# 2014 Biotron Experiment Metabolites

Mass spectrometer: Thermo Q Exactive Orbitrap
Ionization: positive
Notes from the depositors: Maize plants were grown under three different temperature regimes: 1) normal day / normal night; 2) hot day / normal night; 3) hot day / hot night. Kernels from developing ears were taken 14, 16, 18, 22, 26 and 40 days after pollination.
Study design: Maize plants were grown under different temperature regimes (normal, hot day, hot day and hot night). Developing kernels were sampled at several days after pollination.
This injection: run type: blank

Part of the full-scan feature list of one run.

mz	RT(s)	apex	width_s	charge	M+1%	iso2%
149.0825	3	6.1e7	3	-	-	-
120.0561	3	2.6e7	3	-	-	-
81.0455	3	2.3e7	3	-	-	-
85.0404	3	1.4e7	3	1	3	-
134.0716	3	1.2e7	4	-	-	-
95.0609	3	2.1e6	3	-	-	-
108.0561	3	1.1e6	4	-	-	-
122.0593	3	9.9e5	4	-	-	-
124.0765	3	9.0e5	4	-	-	-
162.0795	3	7.6e5	3	-	-	-
179.0929	3	6.8e5	2	1	12	-
111.0558	4	6.0e5	4	-	-	-
127.0732	4	2.1e7	1	-	-	-
112.0625	4	1.5e7	1	-	-	-
126.0781	4	1.0e7	1	-	-	-
155.0680	4	9.5e6	1	-	-	-
154.0837	4	7.0e6	2	-	-	-
141.0886	4	6.9e6	1	-	-	-
125.0826	4	5.7e6	1	-	-	-
142.0838	4	5.4e6	2	-	-	-
143.0680	4	5.4e6	1	-	-	-
151.0730	4	4.5e6	1	-	-	-
124.0873	4	4.4e6	2	-	-	-
98.0720	4	3.9e6	1	-	-	-
112.0510	4	3.8e6	1	-	-	-
153.0887	4	3.7e6	1	-	-	-
139.0730	4	3.6e6	1	-	-	-
140.0574	4	3.1e6	1	-	-	-
84.0565	4	3.0e6	1	-	-	-
124.0623	4	2.9e6	1	-	-	-
150.0787	4	2.3e6	1	-	-	-
126.0666	4	2.0e6	2	-	-	-
153.0773	4	1.7e6	1	-	-	-
74.0973	4	1.5e6	2	-	-	-
97.0767	4	1.3e6	1	-	-	-
86.0359	4	1.3e6	1	-	-	-
166.1088	4	1.2e6	1	-	-	-
116.1075	4	9.7e5	1	-	-	-
129.0542	4	9.7e5	2	-	-	-
96.0563	4	8.0e5	1	-	-	-
167.0930	4	8.0e5	1	-	-	-
113.0714	4	7.6e5	1	-	-	-
122.0717	4	6.8e5	2	-	-	-
124.0510	4	6.7e5	2	-	-	-
89.0354	4	6.2e5	1	-	-	-
123.0927	4	6.0e5	2	-	-	-
121.0515	4	5.6e5	4	-	-	-
138.0665	4	5.4e5	1	-	-	-
197.0010	4	1.7e7	2	-	-	-
83.0611	4	1.6e7	2	1	4	-
101.0715	4	9.0e6	1	-	-	-
105.0429	4	3.2e6	2	-	-	-
89.0087	4	1.6e6	1	-	-	-
212.1186	4	5.5e5	2	-	-	-
131.5339	5	1.1e7	2	-	-	-
132.5315	5	5.9e6	2	-	-	-
99.0559	5	1.4e6	39	-	-	-
110.0206	5	8.2e8	2	-	-	-
182.9851	5	3.4e8	2	1	4	6
98.5126	5	1.7e8	2	1	0	1
89.5072	5	1.0e8	2	-	-	-
111.0205	5	7.6e7	2	-	-	-
110.5216	5	7.4e7	2	1	9	-
154.9902	5	6.0e7	2	1	3	3
328.9146	5	5.3e7	2	1	8	3
109.0232	5	5.2e7	2	-	-	-
141.9586	5	4.0e7	2	1	2	2
112.0183	5	3.0e7	2	-	-	-
224.0115	5	2.5e7	2	1	6	17
109.5224	5	2.2e7	2	-	-	-
180.9900	5	2.1e7	2	-	-	-
287.8891	5	1.7e7	1	-	-	-
130.5335	5	1.4e7	2	-	-	-
97.5150	5	1.2e7	2	-	-	-
300.9200	5	9.4e6	2	-	-	-
181.9884	5	9.2e6	2	-	-	-
99.0142	5	9.0e6	2	-	-	-
186.9808	5	7.4e6	2	-	-	-
122.5474	5	7.2e6	1	-	-	-
200.9955	5	7.2e6	2	-	-	-
326.9193	5	7.1e6	2	-	-	-
138.9953	5	6.1e6	2	-	-	-
88.5097	5	5.5e6	2	-	-	-
77.9993	5	5.4e6	2	-	-	-
99.5127	5	5.1e6	2	-	-	-
119.0258	5	4.7e6	2	-	-	-
98.0143	5	4.7e6	2	-	-	-
90.5073	5	4.2e6	2	-	-	-
196.0168	5	4.1e6	2	-	-	-
327.9177	5	4.0e6	2	-	-	-
113.0170	5	3.8e6	2	-	-	-
305.8989	5	3.6e6	1	-	-	-
109.5246	5	3.5e6	2	-	-	-
111.5192	5	3.2e6	2	-	-	-
152.9951	5	3.2e6	2	-	-	-
99.0129	5	3.0e6	2	-	-	-
117.0281	5	2.8e6	2	-	-	-
139.9632	5	2.4e6	2	-	-	-
228.0073	5	2.0e6	2	-	-	-
285.8934	5	2.0e6	1	-	-	-
